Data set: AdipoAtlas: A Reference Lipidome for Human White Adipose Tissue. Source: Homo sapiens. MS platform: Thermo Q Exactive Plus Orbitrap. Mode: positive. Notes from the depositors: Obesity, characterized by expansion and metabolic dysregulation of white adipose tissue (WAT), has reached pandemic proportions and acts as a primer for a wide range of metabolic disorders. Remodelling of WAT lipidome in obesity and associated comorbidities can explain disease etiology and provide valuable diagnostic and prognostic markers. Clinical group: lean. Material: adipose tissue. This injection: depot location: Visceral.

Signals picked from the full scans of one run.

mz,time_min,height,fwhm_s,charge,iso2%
144.982,14.67,7.9e6,3,-,-
100.076,14.68,6.8e6,25,-,-
158.027,14.76,1.3e7,3,1,4
158.027,14.79,1.2e7,3,-,-
701.559,14.84,1.3e7,16,1,11
144.982,14.90,8.9e6,14,-,-
158.027,14.93,1.3e7,9,-,-
484.472,15.00,5.1e7,9,1,5
506.455,15.00,3.7e7,11,1,5
100.076,15.00,7.4e6,7,-,-
198.185,15.01,1.3e7,120,1,-
429.373,15.09,2.8e7,15,-,-
469.365,15.12,1.1e7,10,-,-
430.376,15.13,8.6e6,14,1,2
214.090,15.13,2.0e8,43,-,-
158.027,15.13,1.4e7,15,-,-
385.346,15.14,6.5e7,12,1,4
730.538,15.27,7.5e6,17,1,10
158.027,15.29,1.3e7,2,-,-
158.027,15.45,1.3e7,4,-,-
689.559,15.45,1.0e7,15,1,10
806.569,15.45,8.5e6,20,1,16
100.076,15.51,7.3e6,35,-,-
158.027,15.55,1.3e7,7,-,-
214.090,15.58,1.9e8,22,-,-
780.553,15.67,1.9e7,13,1,-
158.027,15.70,1.3e7,4,-,-
782.569,15.73,1.7e7,23,-,-
214.090,15.77,1.9e8,3,-,-
158.027,15.83,1.4e7,9,1,-
783.572,15.83,7.9e6,23,-,-
430.380,15.88,9.5e7,10,-,-
431.388,15.89,9.4e7,11,1,3
429.373,15.89,3.9e7,12,-,-
756.553,15.89,2.0e7,21,-,-
165.091,15.89,1.6e7,6,-,-
554.478,15.89,1.3e7,9,1,7
158.027,15.90,1.2e7,3,-,-
757.557,15.91,9.0e6,21,-,-
198.185,15.92,1.3e7,45,-,-
